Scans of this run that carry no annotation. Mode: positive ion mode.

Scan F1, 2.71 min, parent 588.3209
WEAK [<10%]	70.066, 136.078, 211.134, 212.105, 213.108, 231.087, 243.138, 246.129, 247.130, 326.167, 378.147, 491.268, 537.250
MEDIUM [10-30%]	155.087, 199.109, 229.124, 245.126, 263.142, 345.178
STRONG [>30%]	217.133, 227.102, 344.179

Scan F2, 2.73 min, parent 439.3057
WEAK [<10%]	70.066, 98.061, 120.086, 126.056, 136.078, 184.155, 226.152, 230.157, 255.167, 296.232, 324.229, 327.218
MEDIUM [10-30%]	86.097, 116.072, 212.152, 229.156, 326.209
STRONG [>30%]	183.150, 211.145

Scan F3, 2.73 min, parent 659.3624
WEAK [<10%]	70.065, 120.082, 217.132, 228.107, 229.120, 245.128, 247.130, 298.154, 317.170, 326.174, 374.169, 413.216, 492.251, 588.305
MEDIUM [10-30%]	141.103, 169.097, 199.108, 316.167, 345.187, 491.250
STRONG [>30%]	227.103, 344.183

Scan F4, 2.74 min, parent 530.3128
WEAK [<10%]	70.065, 120.082, 156.096, 183.150, 209.126, 240.170, 245.126, 256.149, 274.148, 284.142, 337.220, 393.208, 399.192, 417.205
MEDIUM [10-30%]	127.087, 217.134, 230.160, 286.175, 302.146, 383.230
STRONG [>30%]	155.081, 229.156

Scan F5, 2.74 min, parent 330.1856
WEAK [<10%]	84.043
MEDIUM [10-30%]	141.102, 147.075, 152.098, 160.095, 170.092, 198.238, 199.108, 205.044, 227.104, 245.124, 247.114, 271.159, 283.059, 299.157
STRONG [>30%]	70.065, 120.084, 169.097, 183.114, 217.133, 270.164, 298.153

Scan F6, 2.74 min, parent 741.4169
WEAK [<10%]	211.138, 366.220, 371.208, 497.282
MEDIUM [10-30%]	120.083, 183.148, 188.143, 217.130, 240.172, 245.125, 252.136, 302.146, 338.225, 485.283, 513.289, 594.329
STRONG [>30%]	155.081, 230.113, 337.222, 365.217, 484.288, 512.285

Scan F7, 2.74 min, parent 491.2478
WEAK [<10%]	249.118
MEDIUM [10-30%]	70.064, 104.050, 116.071, 125.068, 132.048, 181.100, 218.141, 244.133, 246.132, 264.137, 328.165, 358.151, 377.174
STRONG [>30%]	120.080, 201.105, 217.131, 229.104, 245.129, 263.141, 360.189, 376.165

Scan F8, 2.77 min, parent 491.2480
WEAK [<10%]	156.081, 260.112, 264.160, 284.176, 357.189, 359.155, 366.257
MEDIUM [10-30%]	116.072, 121.082, 181.095, 218.138, 229.112, 360.190, 377.168
STRONG [>30%]	104.054, 120.083, 201.108, 217.135, 245.134, 263.141, 328.166, 376.169

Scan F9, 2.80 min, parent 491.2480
WEAK [<10%]	120.083, 227.112, 283.102, 300.124, 318.189, 328.159, 330.154, 339.199, 360.201, 380.370
MEDIUM [10-30%]	70.064, 104.051, 116.067, 181.096, 218.140, 245.126, 246.129, 263.140
STRONG [>30%]	201.105, 217.132, 229.103, 376.165

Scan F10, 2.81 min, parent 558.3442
WEAK [<10%]	84.078, 167.107, 171.077, 183.146, 201.147, 213.127, 217.138, 233.105, 272.142, 281.111, 309.135, 327.211, 362.190, 363.165, 467.006, 491.239
MEDIUM [10-30%]	195.113, 245.112, 264.139, 361.195
STRONG [>30%]	263.138, 360.191

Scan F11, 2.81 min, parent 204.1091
WEAK [<10%]	130.071, 144.043, 145.052, 164.072, 172.088, 175.068, 186.084
MEDIUM [10-30%]	158.059, 178.041, 204.107
STRONG [>30%]	159.069, 160.070, 162.054, 202.120

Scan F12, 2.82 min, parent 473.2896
WEAK [<10%]	194.096, 263.144, 337.109, 406.152
MEDIUM [10-30%]	70.065, 120.082, 144.066, 183.146, 215.142, 218.139, 228.131, 230.147, 233.165, 245.127, 247.044, 289.248, 309.135, 360.195, 362.194, 400.686
STRONG [>30%]	217.128, 229.152

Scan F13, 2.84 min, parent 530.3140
WEAK [<10%]	70.065, 120.081, 156.086, 183.145, 217.134, 245.129, 252.134, 274.154, 284.140, 286.177, 302.151, 376.227, 383.229
MEDIUM [10-30%]	127.088, 155.082, 230.159
STRONG [>30%]	229.155

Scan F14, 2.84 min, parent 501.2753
WEAK [<10%]	70.064, 137.076, 184.076, 204.138, 217.136, 231.119, 240.169, 261.125, 329.183, 338.228
MEDIUM [10-30%]	136.075, 155.083, 183.150, 213.090, 229.099, 233.129, 245.129, 252.131, 301.189, 337.222, 365.219
STRONG [>30%]	230.113

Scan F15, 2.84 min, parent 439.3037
WEAK [<10%]	86.094, 98.061, 129.121, 137.084, 184.153, 214.115, 217.128, 230.154, 245.127, 253.129, 279.133, 289.097, 302.137, 327.212, 342.219, 371.214
MEDIUM [10-30%]	70.068, 211.144, 226.156
STRONG [>30%]	183.151, 229.156, 326.209

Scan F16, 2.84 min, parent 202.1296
WEAK [<10%]	106.063, 116.062, 120.051, 133.054, 145.047, 172.079, 185.083
MEDIUM [10-30%]	130.068, 158.056, 160.076, 162.064, 175.060, 184.079
STRONG [>30%]	159.069

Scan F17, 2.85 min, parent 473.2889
WEAK [<10%]	120.109, 184.044, 188.069, 190.024, 195.119, 230.163, 238.116, 241.096, 250.065, 297.139, 310.158, 327.234, 330.181, 347.225
MEDIUM [10-30%]	70.066, 183.143, 245.121, 247.040, 263.140, 376.217
STRONG [>30%]	217.135, 229.155

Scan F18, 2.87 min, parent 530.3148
WEAK [<10%]	70.066, 120.082, 156.085, 183.150, 217.133, 245.129, 284.137, 302.150, 376.221
MEDIUM [10-30%]	127.088, 155.082, 230.158
STRONG [>30%]	229.156

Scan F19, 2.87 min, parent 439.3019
WEAK [<10%]	86.099, 87.100, 109.064, 126.061, 129.101, 217.148, 245.128, 248.151, 327.209, 332.978, 389.218
MEDIUM [10-30%]	70.066, 183.146, 184.148, 211.146, 230.156, 275.126, 320.168, 355.216
STRONG [>30%]	226.155, 229.153, 326.211

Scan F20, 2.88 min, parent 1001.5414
WEAK [<10%]	234.129, 506.248
MEDIUM [10-30%]	155.079, 183.148, 233.132, 301.195, 318.135, 338.237, 366.229, 408.194, 484.285, 505.246, 512.284, 528.280, 772.407
STRONG [>30%]	230.114, 252.135, 261.125, 337.227, 365.220, 594.327, 595.327

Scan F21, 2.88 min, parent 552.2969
MEDIUM [10-30%]	116.076, 184.079, 213.118, 218.116, 239.140, 244.173, 253.139, 265.153, 285.208, 296.131, 342.153, 343.127, 395.193, 408.184, 409.215, 467.792, 475.711, 513.395, 540.268
STRONG [>30%]	229.155, 326.210, 439.199

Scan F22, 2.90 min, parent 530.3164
WEAK [<10%]	70.065, 120.082, 128.090, 183.151, 217.132, 230.160, 245.130, 274.157, 284.142, 302.152, 376.224
MEDIUM [10-30%]	127.088, 155.082
STRONG [>30%]	229.156

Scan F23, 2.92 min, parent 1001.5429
MEDIUM [10-30%]	120.081, 136.078, 155.075, 229.157, 230.108, 231.109, 233.124, 240.173, 261.123, 415.197, 416.181, 427.044, 500.289, 595.329, 611.105, 773.330, 951.236
STRONG [>30%]	183.145, 252.136, 337.224, 365.220, 594.322

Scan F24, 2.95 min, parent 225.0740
WEAK [<10%]	152.050, 169.065, 171.051, 178.092, 179.143, 181.073, 206.022, 209.045
MEDIUM [10-30%]	153.045, 197.073, 208.058
STRONG [>30%]	179.058, 180.061, 207.055

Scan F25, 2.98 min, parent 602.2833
WEAK [<10%]	70.062, 89.056, 139.076, 164.080, 193.138, 213.121, 218.128, 229.137, 243.063, 244.091, 343.174, 374.228, 490.236, 552.290, 600.327
MEDIUM [10-30%]	116.074, 167.082, 245.131, 263.149, 340.133, 341.139
STRONG [>30%]	217.132

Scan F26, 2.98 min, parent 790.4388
WEAK [<10%]	120.085, 136.073, 245.131, 252.131, 262.133, 337.221, 399.193, 409.186, 531.298, 558.298, 631.295
MEDIUM [10-30%]	217.133, 230.157, 233.129, 261.123, 384.234, 390.179, 408.189, 530.291
STRONG [>30%]	229.154, 286.174, 383.229

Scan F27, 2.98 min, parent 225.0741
WEAK [<10%]	102.032, 130.043, 137.076, 146.062, 152.047, 153.048, 169.073, 170.061, 181.078, 195.082, 196.093, 198.058, 208.058, 209.126
MEDIUM [10-30%]	180.065, 197.069
STRONG [>30%]	179.062, 207.054

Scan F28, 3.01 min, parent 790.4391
WEAK [<10%]	120.084, 127.089, 136.074, 183.146, 217.137, 270.145, 337.222, 385.237, 390.181, 399.206, 408.194, 505.248, 530.306
MEDIUM [10-30%]	155.081, 230.156, 233.132, 245.129, 261.123, 286.178, 384.232
STRONG [>30%]	229.155, 383.228

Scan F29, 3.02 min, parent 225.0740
WEAK [<10%]	101.955, 113.964, 117.122, 120.044, 128.051, 129.048, 151.041, 153.038, 154.049, 178.041, 180.065, 181.070, 198.077, 209.061, 217.034
MEDIUM [10-30%]	152.049, 171.052, 208.061
STRONG [>30%]	179.061, 207.055

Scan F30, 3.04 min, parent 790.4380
WEAK [<10%]	127.086, 230.157, 262.132, 337.223, 390.171, 505.240, 534.271, 562.262, 627.346
MEDIUM [10-30%]	120.079, 136.078, 155.078, 217.133, 245.128, 384.232, 408.189, 530.296
STRONG [>30%]	229.156, 233.129, 261.123, 286.176, 383.228

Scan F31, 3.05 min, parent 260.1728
WEAK [<10%]	146.054, 160.063, 188.071, 212.105
MEDIUM [10-30%]	102.097, 120.058, 148.072, 162.053, 163.053, 172.075, 176.068, 184.079, 185.083, 187.098, 198.092, 213.109, 214.124, 258.156
STRONG [>30%]	147.067, 159.067, 175.061, 186.090

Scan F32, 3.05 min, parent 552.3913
WEAK [<10%]	70.074, 86.097, 126.054, 169.131, 184.148, 201.039, 219.077, 239.170, 247.121, 252.095, 306.217, 309.186, 342.222, 421.292, 434.745, 498.272
MEDIUM [10-30%]	212.144, 230.156, 324.227
STRONG [>30%]	183.148, 211.144, 229.154

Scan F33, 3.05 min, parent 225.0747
WEAK [<10%]	128.051, 130.035, 153.046, 171.052, 178.037, 182.069, 196.082, 197.070, 198.086, 208.056
MEDIUM [10-30%]	152.049, 180.066, 181.075
STRONG [>30%]	179.060, 207.056

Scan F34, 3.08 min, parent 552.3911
WEAK [<10%]	70.065, 86.098, 132.100, 139.136, 151.088, 165.140, 184.151, 211.064, 217.110, 227.141, 235.135, 241.056, 298.195, 306.222, 342.239, 425.676, 506.372
MEDIUM [10-30%]	230.153, 324.230
STRONG [>30%]	183.148, 211.145, 229.154

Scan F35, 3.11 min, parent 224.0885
WEAK [<10%]	114.946, 125.036, 127.057, 128.051, 149.004, 152.048, 153.057, 170.067, 171.050, 178.030, 197.073, 206.071, 208.058, 212.058
MEDIUM [10-30%]	130.042, 180.064, 181.085
STRONG [>30%]	179.061, 207.058

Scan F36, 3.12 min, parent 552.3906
WEAK [<10%]	86.094, 116.069, 137.076, 212.155, 230.152, 231.158, 255.181, 263.143, 267.108, 274.133, 296.239, 324.227, 356.852, 404.189, 426.057, 436.874, 447.516, 536.778
MEDIUM [10-30%]	70.064, 183.150, 211.145
STRONG [>30%]	229.153

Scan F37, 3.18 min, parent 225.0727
WEAK [<10%]	120.030, 150.032, 152.050, 153.061, 179.156, 181.081, 182.086, 197.073, 208.062
MEDIUM [10-30%]	178.036, 180.063
STRONG [>30%]	179.060, 207.055

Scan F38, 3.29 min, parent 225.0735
WEAK [<10%]	128.051, 130.042, 155.087, 170.061, 171.062, 172.078, 178.038, 198.076, 209.089
MEDIUM [10-30%]	152.051, 153.048, 180.064, 197.068
STRONG [>30%]	179.059, 207.055, 208.058

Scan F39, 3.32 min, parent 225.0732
WEAK [<10%]	102.032, 121.052, 129.048, 143.882, 151.041, 153.050, 154.061, 170.071, 171.066, 178.023, 181.072, 186.081, 197.075, 199.082, 209.015, 223.019, 223.133
MEDIUM [10-30%]	152.046, 180.063, 208.055
STRONG [>30%]	179.059, 207.054

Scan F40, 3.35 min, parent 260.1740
WEAK [<10%]	120.044, 130.067, 144.043, 146.058, 173.081, 174.049, 177.072, 185.080, 200.102, 212.114, 214.116, 242.153
MEDIUM [10-30%]	147.067, 158.059, 160.072, 162.055, 176.068, 188.070
STRONG [>30%]	159.068, 172.075, 175.062, 186.088

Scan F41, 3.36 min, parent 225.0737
WEAK [<10%]	152.041, 153.047, 159.068, 170.058, 171.051, 181.068, 184.087, 197.070, 198.073
MEDIUM [10-30%]	180.064, 208.057
STRONG [>30%]	179.060, 207.056

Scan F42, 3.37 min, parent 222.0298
WEAK [<10%]	91.052, 153.061, 176.073, 178.125, 180.062, 204.014
MEDIUM [10-30%]	152.045, 197.073
STRONG [>30%]	179.061, 207.055

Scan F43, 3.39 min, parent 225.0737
WEAK [<10%]	130.041, 152.048, 153.046, 170.062, 197.073, 208.058
MEDIUM [10-30%]	180.063
STRONG [>30%]	179.061, 207.056

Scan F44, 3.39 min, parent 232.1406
WEAK [<10%]	144.081, 146.062, 147.065, 158.056, 163.058, 173.083, 176.069, 198.094, 202.089, 206.965
MEDIUM [10-30%]	130.065, 160.074, 162.054, 172.079, 175.062
STRONG [>30%]	159.068, 186.089

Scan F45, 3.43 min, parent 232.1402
WEAK [<10%]	116.048, 120.044, 143.065, 144.046, 144.112, 151.033, 163.062, 174.091, 189.085, 230.142
MEDIUM [10-30%]	130.070, 146.062, 147.065, 158.065, 160.075, 175.064, 176.081, 186.086, 214.124
STRONG [>30%]	159.067, 162.056, 172.079

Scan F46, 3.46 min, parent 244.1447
WEAK [<10%]	95.048, 130.059, 132.041, 147.063, 155.071, 158.061, 176.056, 184.074, 212.099, 213.112
MEDIUM [10-30%]	146.059, 162.056, 163.061, 172.075, 175.061, 183.068, 188.076, 197.082, 198.083, 217.100
STRONG [>30%]	159.067, 160.073

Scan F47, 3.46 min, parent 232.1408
WEAK [<10%]	147.069
MEDIUM [10-30%]	121.052, 130.064, 146.057, 159.076, 174.049, 176.102, 177.055, 188.074, 190.085, 202.052, 230.116
STRONG [>30%]	175.063, 186.090

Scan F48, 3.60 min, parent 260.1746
WEAK [<10%]	144.045, 156.080, 183.066, 184.075, 187.097, 199.096, 242.157
MEDIUM [10-30%]	146.059, 147.067, 158.062, 160.073, 162.057, 172.076, 173.078, 176.071, 188.072, 189.076, 198.090, 258.149
STRONG [>30%]	159.068, 175.063, 186.089

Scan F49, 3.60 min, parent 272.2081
WEAK [<10%]	118.069, 134.063, 154.064, 160.075, 161.097, 168.077, 173.084, 174.082, 183.068, 201.093, 212.104
MEDIUM [10-30%]	147.069, 175.063, 181.089, 186.091, 188.060, 198.094
STRONG [>30%]	159.066, 172.078, 184.077, 185.082, 270.185

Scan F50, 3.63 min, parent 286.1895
WEAK [<10%]	94.075, 116.048, 146.062, 156.080, 160.075, 161.073, 170.061, 242.156
MEDIUM [10-30%]	117.053, 158.060, 172.077, 175.063, 184.075, 185.087, 186.096, 198.091, 199.104, 202.085, 212.104, 268.171
STRONG [>30%]	159.065, 270.190

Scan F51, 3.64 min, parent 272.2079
WEAK [<10%]	141.075, 158.056, 159.878, 160.071, 162.057, 172.949, 174.104, 175.064, 189.076, 194.078, 196.072, 238.115
MEDIUM [10-30%]	147.111, 168.088, 186.092, 198.092, 219.143
STRONG [>30%]	159.068, 172.077, 184.075, 185.080, 270.186

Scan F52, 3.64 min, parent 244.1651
WEAK [<10%]	130.064, 140.070, 146.066, 147.073, 156.080, 158.066, 160.066, 161.081, 172.076, 174.057, 176.064, 186.055, 190.965, 191.123, 197.073, 201.066, 203.100
MEDIUM [10-30%]	175.061, 184.074, 242.154
STRONG [>30%]	159.068, 244.165

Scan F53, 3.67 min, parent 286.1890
MEDIUM [10-30%]	117.074, 143.096, 144.046, 162.056, 183.071, 187.085, 188.074, 197.073, 199.097, 224.058, 226.124, 240.136, 254.151, 268.172
STRONG [>30%]	159.067, 172.074, 175.061, 184.080, 186.063, 198.090, 200.077, 270.184

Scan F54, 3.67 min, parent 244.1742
WEAK [<10%]	93.058, 145.058, 146.064, 147.057, 154.064, 158.070, 165.061, 185.078, 187.092, 188.139, 198.095, 227.256
MEDIUM [10-30%]	160.075, 162.055, 173.088, 174.053, 175.055, 184.073, 186.088, 242.156
STRONG [>30%]	159.068, 172.079

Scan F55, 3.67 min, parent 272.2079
WEAK [<10%]	120.044, 144.074, 146.054, 156.049, 160.080, 174.062, 188.069, 199.101, 200.109, 202.089, 203.050, 214.124
MEDIUM [10-30%]	168.080, 173.080, 175.059, 185.082, 186.092, 198.088
STRONG [>30%]	159.066, 172.077, 184.073, 270.187

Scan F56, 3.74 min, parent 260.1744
WEAK [<10%]	130.065, 144.045, 146.060, 160.072, 173.082, 176.070, 184.075, 185.085, 187.092, 188.074, 189.076, 198.092, 200.104, 242.157, 258.155
MEDIUM [10-30%]	147.069, 158.059, 162.056, 172.075
STRONG [>30%]	159.068, 175.062, 186.091

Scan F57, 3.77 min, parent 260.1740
WEAK [<10%]	130.064, 147.069, 163.059, 173.079, 184.074, 185.082, 187.090, 189.076, 198.088, 200.107, 214.124, 258.155
MEDIUM [10-30%]	146.062, 158.059, 160.072, 162.056, 172.076, 176.065, 188.072
STRONG [>30%]	159.068, 175.062, 186.090

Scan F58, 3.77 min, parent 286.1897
MEDIUM [10-30%]	145.055, 158.059, 174.049, 176.069, 199.092, 210.093, 212.108, 271.186, 284.207
STRONG [>30%]	130.065, 146.062, 159.067, 162.057, 172.076, 175.058, 183.064, 184.074, 185.083, 186.064, 188.069, 198.089, 270.185

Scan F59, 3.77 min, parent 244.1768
WEAK [<10%]	117.060, 119.041, 145.062, 146.062, 158.057, 160.071, 185.083, 186.056, 187.083, 197.100, 198.090, 199.101, 200.068, 202.101, 213.118, 225.061
MEDIUM [10-30%]	172.073, 174.052, 175.062, 184.082, 242.151
STRONG [>30%]	159.067

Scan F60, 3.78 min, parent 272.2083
WEAK [<10%]	120.044, 130.064, 146.062, 147.065, 161.138, 162.053, 168.074, 170.053, 173.080, 181.090, 189.085, 199.093
MEDIUM [10-30%]	160.073, 175.062, 176.056, 186.094, 198.091
STRONG [>30%]	159.068, 172.073, 184.076, 185.082, 270.185

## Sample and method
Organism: Pseudomonas aeruginosa
MS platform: microTOF LC
Study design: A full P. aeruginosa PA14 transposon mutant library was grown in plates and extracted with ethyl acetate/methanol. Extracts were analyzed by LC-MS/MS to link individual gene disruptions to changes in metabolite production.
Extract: ethyl acetate/methanol
Genotype: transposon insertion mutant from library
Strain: PA14
Study: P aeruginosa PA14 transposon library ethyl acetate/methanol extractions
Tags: proteomics
